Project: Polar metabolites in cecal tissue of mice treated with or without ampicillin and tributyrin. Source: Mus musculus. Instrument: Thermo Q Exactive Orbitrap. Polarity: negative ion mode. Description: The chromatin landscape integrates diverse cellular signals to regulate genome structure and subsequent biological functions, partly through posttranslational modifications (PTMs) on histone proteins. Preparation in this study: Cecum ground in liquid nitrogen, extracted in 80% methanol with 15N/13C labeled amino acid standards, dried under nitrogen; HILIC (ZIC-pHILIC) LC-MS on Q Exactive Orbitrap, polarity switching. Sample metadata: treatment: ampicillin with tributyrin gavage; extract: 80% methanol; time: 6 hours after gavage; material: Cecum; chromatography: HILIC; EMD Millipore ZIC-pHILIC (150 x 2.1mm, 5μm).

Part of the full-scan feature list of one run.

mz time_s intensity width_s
255.233 132 1.1e8 16
279.233 132 1.9e7 14
61.988 132 1.2e6 9
329.270 132 9.9e5 16
271.228 132 9.3e5 10
72.986 132 9.3e5 7
236.096 132 9.0e5 7
347.244 132 8.9e5 16
613.542 133 1.3e7 12
611.526 133 4.7e6 12
528.273 133 4.5e6 9
506.289 133 3.4e6 9
667.533 133 3.3e6 9
695.565 133 3.1e6 9
609.510 133 2.5e6 10
508.305 133 1.5e6 9
552.274 133 1.4e6 10
798.543 133 1.0e6 9
760.529 133 9.2e5 11
868.571 133 8.9e5 23
666.536 133 6.8e5 10
557.458 133 6.3e5 12
542.289 133 6.1e5 9
694.567 133 6.0e5 9
239.060 134 3.6e6 14
277.217 134 1.2e6 14
223.028 134 9.8e5 16
748.527 134 5.6e7 12
746.513 134 4.7e7 11
722.513 134 4.5e7 11
750.544 134 2.2e7 12
772.529 134 2.2e7 11
720.498 134 1.6e7 11
766.539 134 1.5e7 12
764.524 134 1.5e7 12
774.544 134 1.4e7 11
585.510 134 1.4e7 11
762.508 134 1.3e7 12
790.539 134 8.4e6 12
788.523 134 7.8e6 11
770.513 134 6.9e6 11
726.545 134 4.5e6 12
744.499 134 3.6e6 11
630.486 134 1.5e6 9
736.526 134 1.5e6 18
786.509 134 1.4e6 11
734.513 134 1.3e6 11
449.313 134 1.2e6 14
504.273 134 1.1e6 11
760.493 134 1.1e6 11
866.555 134 9.2e5 21
718.482 134 8.4e5 11
794.571 134 8.0e5 16
526.258 134 7.1e5 11
583.495 134 6.9e5 11
253.217 136 3.6e6 12
301.238 136 1.4e6 14
241.217 136 9.2e5 12
738.509 136 7.7e6 12
740.524 136 7.6e6 12
742.540 136 6.3e6 16
854.592 136 5.2e6 21
698.514 136 4.3e6 12
700.529 136 3.5e6 14
447.134 136 2.6e6 16
736.493 136 2.5e6 14
716.524 136 1.1e6 18
694.482 136 9.1e5 11
708.499 136 8.6e5 12
712.493 136 8.5e5 16
672.498 136 7.3e5 14
840.540 136 7.0e5 18
557.479 136 6.0e5 11
227.202 138 3.8e6 14
826.561 138 1.0e7 21
828.576 138 7.6e6 23
830.592 138 7.0e6 23
852.576 138 3.5e6 21
850.561 138 3.2e6 19
714.509 138 3.1e6 16
696.497 138 6.6e5 11
269.139 139 1.0e6 11
269.212 139 8.2e5 12
225.186 139 6.6e5 11
842.556 140 2.6e6 30
824.545 140 2.3e6 20
810.565 140 6.8e5 19
297.243 141 1.8e6 19
223.170 141 1.1e6 11
293.212 141 8.2e5 16
299.259 141 6.2e5 19
802.561 141 2.2e7 21
804.576 141 1.2e7 25
800.545 141 2.8e6 21
295.228 143 4.9e6 12
239.165 143 1.6e6 9
555.273 143 5.8e6 16
818.556 143 5.6e6 29
776.545 143 3.7e6 16
820.570 143 2.6e6 36
844.571 143 1.8e6 30
846.587 143 1.6e6 37
816.541 143 8.2e5 29
199.170 145 1.6e6 11
621.401 145 1.7e6 18
509.289 145 1.2e6 14
311.223 146 2.1e6 13
483.273 147 1.6e6 14
507.273 147 1.4e6 14
838.561 149 1.1e6 20
213.150 150 9.9e5 9
857.519 150 5.8e6 16
859.533 150 3.1e6 16
855.504 150 1.7e6 16
171.139 152 4.9e6 13
834.528 152 7.8e6 18
810.530 152 4.1e6 20
861.550 152 2.5e6 16
808.513 152 6.0e5 20
107.036 154 6.4e5 25
833.519 154 5.0e6 16
831.504 154 6.5e5 14
249.032 155 6.3e5 9
788.547 156 3.8e6 23
786.530 156 2.9e6 20
538.321 158 7.0e5 16
202.054 159 6.9e5 9
760.515 159 6.0e5 20
157.123 161 6.0e6 9
187.134 161 8.4e5 9
106.041 163 6.4e6 23
151.040 163 1.2e6 11
745.552 163 9.0e5 18
270.117 164 1.1e6 12
747.567 165 5.5e6 16
763.562 165 1.9e6 14
143.108 168 8.0e6 9
579.391 168 6.7e6 11
577.375 168 1.0e6 12
121.030 170 1.6e6 7
258.117 170 8.7e5 7
584.357 170 8.6e6 11
612.332 170 1.4e6 9
496.274 170 1.3e6 12
461.250 170 6.8e5 9
115.077 172 1.9e7 5
248.080 172 8.0e6 7
129.092 172 2.1e6 5
241.072 172 1.5e6 7
171.103 172 1.2e6 7
159.103 172 1.2e6 9
255.088 172 7.5e5 7
328.162 172 7.4e5 9
279.614 172 6.8e5 7
138.020 172 6.7e5 9
436.283 172 6.2e5 7
514.284 172 2.4e8 9
540.331 172 1.0e8 9
568.362 172 4.4e7 9
500.279 172 2.8e7 9
478.294 172 1.9e7 9
556.326 172 1.8e7 11
564.331 172 1.5e7 7
480.310 172 1.4e7 9
566.347 172 1.1e7 7
524.278 172 1.0e7 9
498.290 172 1.0e7 9
512.269 172 1.0e7 7
595.289 172 9.2e6 9
476.278 172 7.8e6 9
554.316 172 7.3e6 9
597.305 172 5.9e6 7
619.290 172 5.8e6 9
464.315 172 5.4e6 9
498.263 172 5.1e6 9
462.299 172 4.3e6 9
599.321 172 2.9e6 7
580.326 172 2.6e6 9
588.331 172 2.5e6 9
582.342 172 2.4e6 11
528.310 172 2.3e6 7
570.311 172 2.0e6 7
508.341 172 2.0e6 7
538.315 172 1.8e6 9
621.305 172 1.8e6 7
483.116 172 1.8e6 7
554.347 172 1.7e6 7
643.289 172 1.6e6 7
528.264 172 1.4e6 7
617.274 172 1.3e6 5
502.294 172 1.1e6 9
510.253 172 1.0e6 7
526.315 172 9.5e5 5
449.328 172 9.0e5 9
765.444 172 8.8e5 7
504.310 172 8.5e5 9
572.325 172 8.3e5 5
526.351 172 8.1e5 7
438.300 172 7.9e5 7
590.348 172 7.8e5 7
506.325 172 7.8e5 7
607.349 172 7.5e5 7
609.364 172 6.9e5 7
492.346 172 6.3e5 11
553.306 172 6.3e5 7
715.230 172 6.3e5 7
479.337 172 6.2e5 9
129.056 173 3.3e6 7
188.039 173 2.6e6 7
348.102 173 2.3e6 7
237.124 173 1.4e6 7
145.087 173 1.2e6 7
112.986 173 1.1e6 9
242.176 173 1.0e6 7
207.060 173 9.1e5 7
202.109 173 6.7e5 7
216.070 173 6.4e5 7
269.046 173 6.0e5 9
452.279 174 8.3e6 9
524.299 174 3.3e6 9
530.279 174 3.1e6 7
571.289 174 2.2e6 7
522.284 174 2.1e6 9
450.263 174 1.7e6 7
795.455 174 1.5e6 7
552.312 174 1.1e6 7
497.168 174 1.0e6 9
494.325 174 9.5e5 11
631.385 174 8.9e5 9
570.343 174 8.3e5 7
544.307 174 8.1e5 9
554.283 174 7.7e5 7
75.009 197 1.5e7 42
555.273 208 6.5e5 27
165.078 215 7.1e5 95
349.002 217 1.4e7 16
98.949 233 2.1e6 11
100.946 233 6.6e5 13
112.986 238 3.3e6 11
363.018 238 8.7e5 20
857.519 253 2.4e6 40
333.007 255 1.1e7 20
855.504 255 7.2e5 38
859.533 257 1.4e6 40
182.046 259 7.9e5 13
861.550 259 1.2e6 40
188.039 260 9.9e6 13
118.904 266 1.2e6 11
116.907 266 1.2e6 11
834.528 268 3.6e6 36
833.519 268 2.6e6 36
810.530 270 1.9e6 47
110.036 273 8.1e5 22
82.041 273 7.7e5 82
180.034 275 1.3e6 11
106.041 279 1.2e7 22
107.036 279 2.0e6 22
145.052 279 6.7e5 22
132.057 279 6.1e5 36
786.530 279 1.7e6 40
207.012 282 6.7e6 11
129.056 284 6.1e6 11
199.007 284 1.6e6 9
83.025 286 3.9e6 40
61.988 286 1.2e6 279
584.357 286 7.9e6 11
579.391 286 5.0e6 13
582.342 286 1.8e6 11
496.274 286 1.1e6 11
577.375 286 7.7e5 14
115.077 288 8.9e6 11
137.024 288 4.0e6 7
174.023 288 2.2e6 7
556.326 288 1.6e7 11
568.362 288 1.5e7 13
498.290 288 1.2e7 9
554.316 288 9.1e6 11
512.269 288 8.0e6 9
564.331 288 5.6e6 9
566.347 288 4.2e6 11
580.326 288 2.1e6 12
531.300 288 1.2e6 9
483.116 288 1.2e6 20
511.274 288 7.7e5 9
588.331 288 7.6e5 11
121.041 289 1.7e6 7
183.066 289 1.6e6 7
237.124 289 1.5e6 9
279.614 289 1.5e6 7
242.176 289 1.1e6 7
181.992 289 9.1e5 7
171.012 289 8.3e5 7
187.061 289 8.0e5 9
302.599 289 7.2e5 7
540.331 290 4.3e7 9
524.278 290 7.7e6 9
462.299 290 3.4e6 9
570.311 290 2.1e6 9
528.310 290 1.5e6 9
526.293 290 1.5e6 9
510.253 290 1.4e6 9
502.294 290 9.4e5 9
538.315 290 8.6e5 9
461.250 290 8.3e5 7
494.326 290 6.7e5 11
528.264 290 6.2e5 11
248.080 291 1.4e7 11
219.015 291 2.7e6 7
129.019 291 2.6e6 9
348.102 291 2.5e6 9
207.060 291 2.1e6 9
115.040 291 2.0e6 9
255.088 291 1.7e6 9
216.070 291 1.2e6 9
249.078 291 1.2e6 7
241.072 291 1.2e6 9
131.071 291 1.1e6 7
137.028 291 8.2e5 7
111.009 291 8.1e5 7
99.009 291 7.5e5 9
304.112 291 7.3e5 7
364.997 291 6.9e5 9
514.284 291 1.9e8 9
500.279 291 2.1e7 9
478.294 291 1.6e7 7
480.310 291 1.0e7 11
452.278 291 9.1e6 9
476.278 291 7.0e6 7
464.315 291 4.7e6 11
498.263 291 4.5e6 7
497.167 291 2.6e6 12
450.263 291 1.5e6 9
449.328 291 1.3e6 9
607.350 291 6.0e5 11
101.061 293 2.0e6 11
65.014 293 7.4e5 7
349.002 293 5.9e5 9
788.545 293 2.8e6 40
619.289 293 1.4e6 11
438.300 293 1.0e6 7
466.331 293 7.0e5 11
621.305 293 6.0e5 12
134.047 295 1.2e6 11
125.036 296 3.4e6 14
60.009 296 1.6e6 67
241.083 298 9.1e5 13
287.088 298 6.2e5 13
458.003 324 6.2e5 20
241.072 326 1.3e6 24
395.007 327 1.5e6 22
540.969 328 1.5e6 20
599.321 328 7.9e5 24
441.013 330 3.7e6 22
619.289 330 1.5e6 25
745.017 330 1.3e6 11
445.006 330 1.2e6 22
538.972 330 1.1e6 20
349.002 331 6.8e6 13
348.102 331 3.2e6 22
142.957 333 6.0e5 25
597.305 333 1.8e6 22
521.006 337 8.4e6 18
595.289 337 3.3e6 20
524.999 337 3.0e6 18
524.299 337 1.3e6 27
571.289 339 1.0e6 20
522.284 339 8.2e5 25
106.041 340 1.1e7 20
107.036 340 1.5e6 20
109.041 340 1.0e6 60
132.057 340 7.2e5 18
110.036 340 6.8e5 16
82.041 340 6.7e5 14
145.052 340 6.1e5 20
92.026 340 6.0e5 22
514.284 348 9.1e7 22
333.007 349 2.5e6 13
124.991 353 2.0e7 27
96.960 353 9.8e5 29
765.443 353 9.1e5 27
230.997 355 1.2e6 13
126.987 356 9.2e5 27
111.020 360 6.6e7 16
793.439 360 6.6e5 24
87.045 362 2.9e6 14
631.385 362 8.9e5 35
121.030 380 5.7e6 22
795.454 380 1.7e6 33
287.612 382 6.3e5 19
57.975 382 6.3e5 26
190.054 386 1.2e6 20
288.619 388 1.1e6 19
465.322 390 2.0e6 31
210.008 391 6.2e5 20
530.280 393 4.9e6 78
526.296 399 8.5e5 30
759.289 410 7.1e5 22
133.992 412 1.7e6 22
85.030 419 9.1e5 222
312.095 434 8.0e6 17
